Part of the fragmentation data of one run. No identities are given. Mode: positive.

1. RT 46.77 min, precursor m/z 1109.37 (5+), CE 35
758.41 = 36
845.65 = 20
932.51 = 47
953.23 = 44
954.31 = 40
1045.55 = 49
1046.52 = 26
1049.62 = 39
1050.35 = 35
1167.22 = 38
1168.13 = 60
1171.12 = 22
1188.11 = 23
1192.17 = 34
1193.04 = 67
1194.34 = 20
1201.57 = 28
1217.00 = 28
1221.02 = 100
1221.82 = 43
1245.82 = 27
1249.28 = 42
1249.99 = 39
1278.06 = 56
1334.44 = 28
1343.99 = 25
1429.87 = 31
1430.92 = 33

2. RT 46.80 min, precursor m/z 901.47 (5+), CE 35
844.74 = 10
846.46 = 12
847.31 = 11
854.02 = 17
858.58 = 30
870.30 = 35
871.07 = 8
875.31 = 19
882.30 = 27
883.68 = 15
885.95 = 15
886.84 = 8
961.60 = 20
962.38 = 12
968.56 = 15
1023.23 = 11
1033.80 = 16
1061.86 = 26
1072.85 = 9
1085.87 = 11
1090.30 = 100
1091.35 = 12
1104.78 = 12
1110.67 = 19
1138.14 = 14
1138.95 = 12
1144.10 = 24
1182.14 = 8

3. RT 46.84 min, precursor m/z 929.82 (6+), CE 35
758.47 = 76
770.28 = 27
854.15 = 31
858.49 = 38
882.36 = 25
896.44 = 32
900.17 = 28
903.49 = 65
907.02 = 100
910.79 = 25
915.40 = 29
960.78 = 65
968.50 = 20
997.93 = 21
998.81 = 53
1018.06 = 21
1037.23 = 24
1110.65 = 49
1133.55 = 83
1138.36 = 77
1144.38 = 59
1161.58 = 38
1179.07 = 22
1181.91 = 28
1183.33 = 34
1200.77 = 71
1205.24 = 84
1220.54 = 22

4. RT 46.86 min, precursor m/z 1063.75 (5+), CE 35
932.55 = 17
951.37 = 12
1007.98 = 17
1025.72 = 10
1026.87 = 13
1031.86 = 12
1032.75 = 11
1034.01 = 47
1035.11 = 16
1039.68 = 11
1046.08 = 31
1047.36 = 17
1048.35 = 10
1129.18 = 12
1129.97 = 21
1157.22 = 12
1158.03 = 59
1179.29 = 32
1180.05 = 25
1184.10 = 16
1196.94 = 20
1201.29 = 100
1202.36 = 13
1251.67 = 12
1255.08 = 14
1259.04 = 11
1268.54 = 12
1378.05 = 11

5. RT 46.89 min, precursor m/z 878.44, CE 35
551.29 = 14
579.36 = 8
647.43 = 6
650.41 = 11
651.49 = 8
664.29 = 8
666.38 = 6
692.39 = 8
741.44 = 5
747.41 = 7
748.33 = 7
749.46 = 8
761.43 = 18
762.50 = 9
763.56 = 13
764.80 = 10
765.53 = 56
779.49 = 13
831.18 = 6
832.53 = 9
833.58 = 20
834.69 = 7
842.46 = 7
843.45 = 17
850.43 = 72
859.53 = 12
860.55 = 84
861.48 = 100

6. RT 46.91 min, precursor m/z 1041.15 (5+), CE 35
983.97 = 14
1015.81 = 18
1016.81 = 14
1020.45 = 17
1023.04 = 23
1025.03 = 27
1069.49 = 11
1094.26 = 11
1123.98 = 33
1129.38 = 19
1157.83 = 100
1176.50 = 19
1178.27 = 27
1179.04 = 32
1196.69 = 46
1197.38 = 20
1200.39 = 17
1201.39 = 61
1205.26 = 13
1229.89 = 13
1243.80 = 12
1249.71 = 47
1250.60 = 14
1282.97 = 33
1290.49 = 11
1296.70 = 15
1300.50 = 11
1311.92 = 78

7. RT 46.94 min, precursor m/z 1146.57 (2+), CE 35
495.33 = 23
594.33 = 26
808.39 = 41
907.49 = 45
1006.80 = 15
1023.91 = 13
1107.67 = 20
1121.94 = 21
1126.65 = 44
1128.41 = 23
1129.37 = 65
1131.10 = 100
1267.61 = 45
1268.71 = 14
1325.21 = 11
1414.61 = 29
1415.86 = 16
1466.55 = 11
1467.68 = 18
1501.78 = 39
1502.79 = 16
1588.72 = 66
1589.87 = 21
1680.78 = 16
1780.28 = 19
1788.96 = 20
1797.76 = 19
1798.90 = 11

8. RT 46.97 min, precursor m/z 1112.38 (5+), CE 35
758.47 = 20
932.48 = 24
951.03 = 21
951.87 = 25
958.82 = 41
959.51 = 37
1045.61 = 27
1053.28 = 71
1158.05 = 21
1171.51 = 53
1192.47 = 27
1196.50 = 76
1201.52 = 62
1202.85 = 23
1220.47 = 24
1224.55 = 53
1225.32 = 100
1251.48 = 23
1253.45 = 31
1258.30 = 21
1266.11 = 20
1281.80 = 83
1289.15 = 22
1332.58 = 33
1335.28 = 20
1343.71 = 49
1437.60 = 36
1438.50 = 46

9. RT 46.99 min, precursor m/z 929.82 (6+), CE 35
758.43 = 85
769.97 = 22
854.12 = 30
858.57 = 50
882.15 = 39
896.57 = 24
899.98 = 30
903.56 = 46
906.99 = 80
911.18 = 27
960.77 = 60
968.66 = 23
972.75 = 30
998.86 = 50
1018.12 = 21
1037.64 = 26
1111.01 = 19
1133.16 = 42
1138.39 = 58
1143.87 = 22
1144.53 = 41
1161.86 = 33
1181.86 = 19
1183.57 = 27
1200.94 = 57
1205.28 = 100
1220.30 = 22
1296.83 = 21

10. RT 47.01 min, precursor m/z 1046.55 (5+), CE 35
521.45 = 8
539.21 = 8
759.40 = 10
956.06 = 8
971.50 = 11
993.27 = 13
1002.62 = 12
1003.30 = 9
1004.32 = 15
1006.96 = 8
1009.78 = 11
1013.57 = 8
1016.61 = 26
1024.28 = 11
1028.62 = 67
1029.67 = 46
1030.61 = 11
1031.51 = 14
1084.35 = 7
1136.35 = 14
1144.86 = 9
1164.90 = 100
1186.40 = 11
1190.84 = 8
1203.54 = 19
1208.36 = 46
1212.55 = 13
1229.43 = 9

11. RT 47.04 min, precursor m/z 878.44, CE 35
480.34 = 6
551.24 = 12
579.28 = 6
647.42 = 6
650.31 = 10
664.39 = 11
666.52 = 7
692.45 = 8
731.40 = 6
733.43 = 6
747.47 = 7
748.41 = 7
749.45 = 9
761.46 = 12
762.41 = 6
763.51 = 10
764.59 = 13
765.40 = 57
779.45 = 17
832.31 = 10
833.46 = 21
842.91 = 9
843.63 = 15
849.73 = 9
850.46 = 65
859.87 = 23
860.64 = 100
861.51 = 87

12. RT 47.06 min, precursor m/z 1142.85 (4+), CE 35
758.40 = 30
845.48 = 20
932.53 = 40
951.07 = 20
951.74 = 30
959.26 = 32
1004.90 = 20
1045.71 = 47
1075.94 = 21
1111.06 = 31
1122.52 = 19
1126.98 = 35
1129.79 = 24
1169.83 = 26
1201.14 = 25
1201.88 = 70
1202.80 = 22
1213.48 = 28
1251.22 = 26
1259.04 = 24
1338.03 = 29
1380.76 = 20
1429.14 = 33
1430.16 = 22
1437.18 = 36
1437.80 = 84
1438.61 = 100
1456.79 = 19

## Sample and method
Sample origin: Homo sapiens
Instrument: Thermo LTQ XL
Material: sweat
Method: gel loaded with 2ug_Protein
Fraction: gel slice B
Treatment: exercise on treadmill
Sample: chromatography: Reversed phase; Easy-Spray PepMap 50µm x 150µm, 100Å, 2µm
Project: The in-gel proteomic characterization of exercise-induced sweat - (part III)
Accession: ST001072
